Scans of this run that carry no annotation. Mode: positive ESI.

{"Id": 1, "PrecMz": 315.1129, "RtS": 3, "mass": [149.057,105.029,150.062], "height": [1.00,0.37,0.11]}

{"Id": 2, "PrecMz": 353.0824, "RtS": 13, "mass": [203.052,173.040,264.076,272.065,204.055,353.080,200.045,175.054,351.068,266.064,219.026,174.046,183.047,202.940], "height": [1.00,0.29,0.20,0.20,0.12,0.07,0.07,0.07,0.05,0.04,0.04,0.04,0.04,0.03]}

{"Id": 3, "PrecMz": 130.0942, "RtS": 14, "mass": [130.094,112.084,84.076,113.088], "height": [1.00,0.79,0.05,0.02]}

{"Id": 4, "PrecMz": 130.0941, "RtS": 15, "mass": [130.094,112.083,84.039,113.087,119.015,84.075,88.071,85.057], "height": [1.00,0.73,0.05,0.04,0.03,0.03,0.02,0.02]}

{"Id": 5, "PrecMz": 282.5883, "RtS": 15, "mass": [192.054,183.047,193.052,162.044,203.038,281.072,200.042,174.043,147.036,185.028,191.039,153.036,272.064,209.050], "height": [1.00,0.37,0.17,0.10,0.09,0.08,0.08,0.08,0.07,0.07,0.07,0.07,0.06,0.06]}

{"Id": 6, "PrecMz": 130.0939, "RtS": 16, "mass": [130.093,112.082,84.039,113.088,128.020,119.014,84.110,84.080,113.071,83.050], "height": [1.00,0.75,0.18,0.04,0.04,0.03,0.02,0.02,0.02,0.01]}

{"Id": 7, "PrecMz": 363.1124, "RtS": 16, "mass": [192.055,200.045,203.051,272.065,273.078,185.039,274.077,264.075,281.068,282.082,191.042,209.048,275.065,127.037], "height": [1.00,0.94,0.88,0.74,0.60,0.41,0.36,0.30,0.23,0.23,0.22,0.18,0.18,0.18]}

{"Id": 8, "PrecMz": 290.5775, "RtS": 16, "mass": [200.043,191.037,209.047,182.032,155.025,146.021,170.030,219.017,202.038,161.024,201.043,164.031], "height": [1.00,0.13,0.12,0.05,0.05,0.04,0.04,0.03,0.02,0.02,0.02,0.02]}

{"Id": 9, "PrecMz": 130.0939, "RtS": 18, "mass": [130.093,112.082,84.040,84.076,109.029,84.957,119.031,110.011,113.089,104.008,127.025,111.016,113.016,120.020], "height": [1.00,0.71,0.20,0.03,0.03,0.02,0.02,0.02,0.02,0.02,0.02,0.01,0.01,0.01]}

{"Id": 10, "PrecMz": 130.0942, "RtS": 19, "mass": [130.094,112.084,84.039,84.076,85.023,112.040,92.010,103.038,100.989], "height": [1.00,0.65,0.15,0.04,0.03,0.02,0.01,0.01,0.01]}

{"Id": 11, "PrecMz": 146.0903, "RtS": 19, "mass": [146.089,85.024,86.054,87.039,98.009,128.068,128.021,129.017,111.037,133.048,120.002,127.036,118.938,117.960], "height": [1.00,0.11,0.06,0.06,0.06,0.05,0.04,0.04,0.04,0.04,0.04,0.04,0.03,0.03]}

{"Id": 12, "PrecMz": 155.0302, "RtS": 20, "mass": [155.029,137.019,136.072,119.015,113.955,109.020,135.048,81.031,85.058,98.054,120.044,144.976,84.038,134.040], "height": [1.00,0.10,0.10,0.10,0.08,0.07,0.07,0.07,0.07,0.06,0.06,0.06,0.05,0.05]}

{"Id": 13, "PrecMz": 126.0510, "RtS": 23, "mass": [126.052,113.044,112.006,84.956,97.061,113.014,108.042,111.022,102.968], "height": [1.00,0.04,0.02,0.02,0.02,0.02,0.02,0.02,0.01]}

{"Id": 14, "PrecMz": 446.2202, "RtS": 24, "mass": [132.096,149.053,86.092,338.107,238.067,199.036,123.078,149.084,287.010,141.040,174.994,268.100,280.072,429.300], "height": [1.00,0.23,0.15,0.14,0.10,0.09,0.08,0.08,0.08,0.08,0.08,0.07,0.07,0.07]}

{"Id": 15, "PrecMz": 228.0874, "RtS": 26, "mass": [167.066,228.086,184.060,211.094,211.062,149.066,148.074,170.999,131.029,142.085,148.032,95.037,206.982,203.022], "height": [1.00,0.58,0.36,0.27,0.25,0.22,0.21,0.20,0.18,0.17,0.17,0.17,0.17,0.16]}

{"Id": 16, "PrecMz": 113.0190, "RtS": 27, "mass": [113.020,97.027], "height": [1.00,0.04]}

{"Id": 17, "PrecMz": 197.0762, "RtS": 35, "mass": [197.079,151.036,133.098,153.018,180.063,163.971,125.058,113.958,186.041,155.013,157.995,154.078,110.050,172.943], "height": [1.00,0.17,0.11,0.10,0.10,0.09,0.09,0.08,0.08,0.08,0.08,0.07,0.06,0.06]}

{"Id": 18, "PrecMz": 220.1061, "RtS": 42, "mass": [176.118,196.083,95.057,82.057,167.067,141.052,199.002,157.044,206.904,132.075,183.957,125.057,204.050,177.005], "height": [1.00,0.14,0.13,0.13,0.13,0.10,0.09,0.07,0.07,0.07,0.07,0.06,0.06,0.06]}

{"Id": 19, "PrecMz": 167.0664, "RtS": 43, "mass": [167.065,120.078,143.999,121.079,84.952,145.003,133.011,95.084,109.006,122.062,144.953,147.042,123.044,123.075], "height": [1.00,0.65,0.18,0.17,0.17,0.09,0.08,0.08,0.08,0.07,0.07,0.07,0.07,0.07]}

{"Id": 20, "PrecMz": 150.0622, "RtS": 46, "mass": [150.059,105.030,88.038,126.039,83.047,136.020,125.960,106.031], "height": [1.00,0.43,0.42,0.38,0.29,0.26,0.25,0.22]}

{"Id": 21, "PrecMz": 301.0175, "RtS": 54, "mass": [221.058,186.088,185.078,223.054,222.079,139.036,204.033,135.088,244.072,230.999,275.984,219.032,205.044,234.996], "height": [1.00,0.28,0.25,0.18,0.11,0.10,0.09,0.07,0.06,0.06,0.06,0.05,0.05,0.05]}

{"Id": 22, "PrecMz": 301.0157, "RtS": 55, "mass": [221.058,186.088,223.055,222.063,301.014,185.078,157.079,223.028,187.090,204.033,239.087,282.115,299.079,206.036], "height": [1.00,0.33,0.23,0.15,0.10,0.07,0.07,0.06,0.05,0.04,0.04,0.03,0.03,0.03]}

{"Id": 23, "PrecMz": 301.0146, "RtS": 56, "mass": [221.059,186.089,223.051,222.061,301.015,219.039,299.110,204.029,224.058,173.059,196.027,158.092,194.043,208.944], "height": [1.00,0.26,0.23,0.15,0.14,0.06,0.05,0.05,0.04,0.04,0.04,0.03,0.03,0.03]}

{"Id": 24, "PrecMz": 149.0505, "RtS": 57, "mass": [105.031,146.042,128.039,105.010,139.982,134.944,95.048,106.005,130.049,130.964], "height": [1.00,0.36,0.28,0.26,0.26,0.22,0.21,0.19,0.16,0.14]}

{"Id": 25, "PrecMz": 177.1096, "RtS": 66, "mass": [141.088,97.060,159.092,85.027,157.015,164.992,81.065,123.077,137.049,130.996], "height": [1.00,0.20,0.11,0.08,0.08,0.06,0.05,0.05,0.05,0.04]}

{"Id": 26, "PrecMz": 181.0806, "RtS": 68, "mass": [181.082,159.965,157.974,139.963,141.953,148.975,177.977,137.020,157.053,131.971,130.994,141.908,155.026,88.926], "height": [1.00,0.34,0.20,0.16,0.15,0.09,0.09,0.09,0.07,0.05,0.05,0.05,0.05,0.04]}

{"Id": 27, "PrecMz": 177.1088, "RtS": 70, "mass": [141.088,123.079,167.011,148.018,161.059,97.064,140.972,174.975,151.918,81.067,159.088,136.068,159.961,167.104], "height": [1.00,0.19,0.11,0.09,0.09,0.09,0.08,0.07,0.07,0.06,0.06,0.05,0.05,0.05]}

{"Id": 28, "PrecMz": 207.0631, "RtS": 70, "mass": [207.061,105.030,181.019,179.003,149.091,90.971,174.028,135.938,143.070], "height": [1.00,0.38,0.08,0.08,0.07,0.07,0.06,0.06,0.06]}

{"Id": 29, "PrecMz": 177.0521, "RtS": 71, "mass": [141.089,97.060,159.090,123.078,120.041,146.958,93.072,123.017,141.008,142.088,106.019,154.012,112.991,133.057], "height": [1.00,0.10,0.09,0.08,0.07,0.06,0.06,0.06,0.06,0.06,0.05,0.05,0.05,0.05]}

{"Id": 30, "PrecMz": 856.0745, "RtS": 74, "mass": [235.058,644.011,233.075,236.059,800.186,235.023,714.249,234.072,645.057,574.003,665.840,182.075,590.889,207.045], "height": [1.00,0.50,0.22,0.16,0.12,0.11,0.09,0.09,0.07,0.07,0.07,0.07,0.07,0.06]}

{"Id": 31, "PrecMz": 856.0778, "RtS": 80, "mass": [235.058,644.008,233.082,645.017,183.061,488.066,712.868,590.389,619.192,558.696,622.069,765.981,644.121,670.887], "height": [1.00,0.51,0.23,0.17,0.07,0.07,0.07,0.07,0.06,0.06,0.06,0.06,0.06,0.06]}

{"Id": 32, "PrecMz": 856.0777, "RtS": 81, "mass": [235.056,644.009,233.076,236.057,237.065,644.993,436.525,573.445,597.915,239.091,253.098,594.018,684.135,753.993], "height": [1.00,0.58,0.31,0.24,0.12,0.09,0.09,0.08,0.07,0.07,0.06,0.06,0.06,0.06]}

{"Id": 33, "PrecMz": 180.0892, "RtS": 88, "mass": [171.085,180.089,162.076,151.084,143.103,83.081,126.099,150.073,135.051,151.067,157.969,160.077,79.045,163.033], "height": [1.00,0.35,0.16,0.10,0.08,0.08,0.06,0.06,0.06,0.05,0.05,0.05,0.04,0.04]}

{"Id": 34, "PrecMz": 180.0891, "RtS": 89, "mass": [171.084,180.090,162.078,125.094,144.060,143.103,151.065,161.053,127.048,132.000,174.126,173.048,144.985,166.056], "height": [1.00,0.55,0.18,0.14,0.13,0.10,0.06,0.05,0.05,0.04,0.04,0.04,0.04,0.04]}

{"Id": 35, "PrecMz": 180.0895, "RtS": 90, "mass": [171.083,180.089,144.059,143.103,159.086,164.069,168.150,173.088,147.042,171.795,155.036,151.071,172.081,146.037], "height": [1.00,0.48,0.08,0.08,0.06,0.05,0.04,0.04,0.03,0.03,0.03,0.03,0.03,0.03]}

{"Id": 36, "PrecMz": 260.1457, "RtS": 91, "mass": [180.089,171.083,217.073,243.029,125.094,143.103,199.063,144.064,171.162,132.104,223.089,244.120,221.148,218.978], "height": [1.00,0.51,0.26,0.13,0.13,0.11,0.08,0.06,0.05,0.04,0.04,0.04,0.03,0.03]}

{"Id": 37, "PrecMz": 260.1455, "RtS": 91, "mass": [180.089,171.084,143.104,217.083,199.065,125.090,243.031,181.092,231.079,244.129], "height": [1.00,0.38,0.27,0.07,0.05,0.04,0.04,0.04,0.02,0.02]}

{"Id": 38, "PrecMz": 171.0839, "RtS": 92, "mass": [171.084,125.042,130.006,152.058,151.069,150.047,143.040,153.094,109.039,125.092,145.068,126.064,124.071,122.015], "height": [1.00,0.14,0.14,0.13,0.12,0.11,0.11,0.11,0.10,0.09,0.08,0.07,0.07,0.06]}

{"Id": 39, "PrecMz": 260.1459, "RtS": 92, "mass": [180.089,171.083,143.105,217.074,125.094,162.079,181.092,199.062,242.038,158.970,231.083,144.115,243.031,228.016], "height": [1.00,0.47,0.32,0.07,0.07,0.06,0.05,0.04,0.03,0.03,0.03,0.03,0.03,0.02]}

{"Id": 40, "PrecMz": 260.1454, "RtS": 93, "mass": [180.089,171.085,143.103,125.093,217.073,199.064,235.085,243.025,182.083,171.830,181.058,200.067,176.985,250.163], "height": [1.00,0.42,0.32,0.13,0.07,0.06,0.06,0.03,0.03,0.03,0.02,0.02,0.02,0.02]}

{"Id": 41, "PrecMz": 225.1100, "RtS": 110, "mass": [225.108,95.047,134.065,187.077,200.986,198.052,105.031,154.046,157.034,193.050,134.085,163.935], "height": [1.00,0.11,0.09,0.09,0.08,0.08,0.08,0.07,0.07,0.07,0.06,0.06]}

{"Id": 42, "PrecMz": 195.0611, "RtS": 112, "mass": [195.060,193.005,112.021,131.969,193.045,148.985,164.042,167.104,176.103,150.991,168.022,179.029,170.969,172.944], "height": [1.00,0.06,0.05,0.05,0.05,0.05,0.05,0.05,0.05,0.05,0.05,0.04,0.04,0.04]}

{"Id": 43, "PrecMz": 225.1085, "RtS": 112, "mass": [225.106,141.958,186.076,192.063,194.061,123.049,151.142,157.969,166.081,163.073,179.949,207.102,189.017,217.076], "height": [1.00,0.13,0.12,0.11,0.10,0.08,0.08,0.08,0.08,0.08,0.08,0.08,0.07,0.07]}

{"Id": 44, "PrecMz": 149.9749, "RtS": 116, "mass": [149.975,121.984,105.030,132.004,113.053,106.028,131.968,135.062,139.048,111.979,132.098,138.037], "height": [1.00,0.09,0.09,0.09,0.08,0.05,0.05,0.05,0.05,0.05,0.05,0.05]}

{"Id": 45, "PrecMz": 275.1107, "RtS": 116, "mass": [275.110,206.035,211.040,215.110,259.125,154.074,167.111,159.099,193.090,205.069,233.051,190.976,225.030,76.036], "height": [1.00,0.08,0.07,0.06,0.06,0.06,0.06,0.05,0.05,0.05,0.05,0.05,0.05,0.04]}

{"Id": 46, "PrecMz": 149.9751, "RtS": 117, "mass": [149.975,105.028,106.035,132.961,108.092,106.968,130.964,113.999], "height": [1.00,0.17,0.05,0.04,0.03,0.03,0.03,0.02]}

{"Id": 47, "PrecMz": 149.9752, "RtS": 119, "mass": [149.975,105.027,104.952,116.967], "height": [1.00,0.10,0.02,0.02]}

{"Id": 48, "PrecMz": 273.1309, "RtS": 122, "mass": [273.132,215.086,216.085,110.975,216.013,248.020,167.026,188.066,259.038,192.035,169.124,233.007,237.136,239.131], "height": [1.00,0.68,0.10,0.09,0.08,0.07,0.06,0.06,0.06,0.06,0.06,0.06,0.06,0.06]}

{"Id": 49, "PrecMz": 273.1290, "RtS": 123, "mass": [273.132,215.089,95.081,240.054,251.020,189.013,204.044,139.041,189.037,183.031,209.105,249.910,85.057,96.050], "height": [1.00,0.21,0.10,0.10,0.09,0.09,0.09,0.07,0.07,0.06,0.06,0.06,0.06,0.06]}

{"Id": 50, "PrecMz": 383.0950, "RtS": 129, "mass": [383.097,223.092,183.099,225.125,305.077,381.120,114.104,241.078,286.107,201.126,260.058,282.101,296.098,166.053], "height": [1.00,0.19,0.16,0.09,0.07,0.07,0.07,0.06,0.06,0.06,0.06,0.06,0.06,0.06]}

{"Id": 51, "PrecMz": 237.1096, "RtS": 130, "mass": [237.110,221.115,145.014,191.065,213.920,181.075,151.035,163.075,183.089,114.052,159.047,174.023,179.069,201.921], "height": [1.00,0.08,0.07,0.07,0.06,0.06,0.05,0.05,0.05,0.04,0.04,0.04,0.04,0.04]}

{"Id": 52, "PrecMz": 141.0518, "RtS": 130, "mass": [141.053,113.092,111.008,123.076,79.054,109.042,126.026,127.046,83.080,112.078,112.103,122.060,74.970,113.963], "height": [1.00,0.18,0.10,0.10,0.09,0.09,0.09,0.09,0.08,0.07,0.07,0.06,0.05,0.05]}

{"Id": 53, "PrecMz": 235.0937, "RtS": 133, "mass": [235.094,211.057,165.021,204.048,220.056,141.088,206.084,124.981,132.906,183.057,223.085,190.070,190.126,213.091], "height": [1.00,0.11,0.09,0.08,0.08,0.06,0.06,0.06,0.06,0.06,0.06,0.06,0.06,0.06]}

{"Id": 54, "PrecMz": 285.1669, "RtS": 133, "mass": [285.165,283.146,105.029,239.070,255.093,204.085,227.064,139.072,264.100,247.089,267.142,200.095,209.110,259.953], "height": [1.00,0.15,0.07,0.07,0.07,0.06,0.06,0.06,0.06,0.06,0.06,0.05,0.05,0.05]}

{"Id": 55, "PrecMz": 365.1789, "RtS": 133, "mass": [365.179,347.167,185.077,348.164,363.163,197.094,183.049,190.021,181.052,176.100,181.083,198.064,273.121,285.112], "height": [1.00,0.31,0.08,0.06,0.04,0.02,0.02,0.02,0.02,0.01,0.01,0.01,0.01,0.01]}

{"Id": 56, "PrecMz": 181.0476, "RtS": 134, "mass": [181.050,163.071,156.042,98.976,140.067,165.094,150.028,162.051,123.002,138.043,159.965,137.055,166.054,93.061], "height": [1.00,0.16,0.14,0.10,0.10,0.08,0.08,0.07,0.07,0.07,0.07,0.07,0.06,0.06]}

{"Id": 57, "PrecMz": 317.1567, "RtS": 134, "mass": [317.157,149.057,259.116,150.061,260.116,105.032,255.125,239.228,169.063,233.048,201.074,230.119,193.085,204.788], "height": [1.00,0.97,0.46,0.17,0.08,0.05,0.05,0.04,0.03,0.03,0.03,0.03,0.03,0.03]}

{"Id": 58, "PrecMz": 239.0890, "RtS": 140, "mass": [239.088,163.076,223.139,175.076,179.105,165.090,221.118,141.086,131.090,194.049,191.081,166.061,109.094,181.071], "height": [1.00,0.50,0.26,0.24,0.23,0.17,0.15,0.15,0.14,0.13,0.12,0.12,0.11,0.11]}

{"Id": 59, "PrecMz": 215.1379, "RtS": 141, "mass": [215.135,155.103,129.056,144.138,156.120,154.123,175.003,170.961,85.024,139.075,197.117,125.095,145.052], "height": [1.00,0.80,0.10,0.09,0.08,0.08,0.07,0.07,0.07,0.06,0.05,0.05,0.05]}

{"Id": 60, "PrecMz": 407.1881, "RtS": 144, "mass": [407.189,249.115,209.078,349.179,278.164,209.121,305.108,167.069,221.080,207.060,405.165,261.058,181.107,201.059], "height": [1.00,0.13,0.09,0.06,0.06,0.05,0.04,0.04,0.04,0.04,0.03,0.03,0.03,0.03]}

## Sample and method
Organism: Homo sapiens
Instrument: maXis
This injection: material: skin; clinical group: healthy
Project: DrugMetabolism
Tags: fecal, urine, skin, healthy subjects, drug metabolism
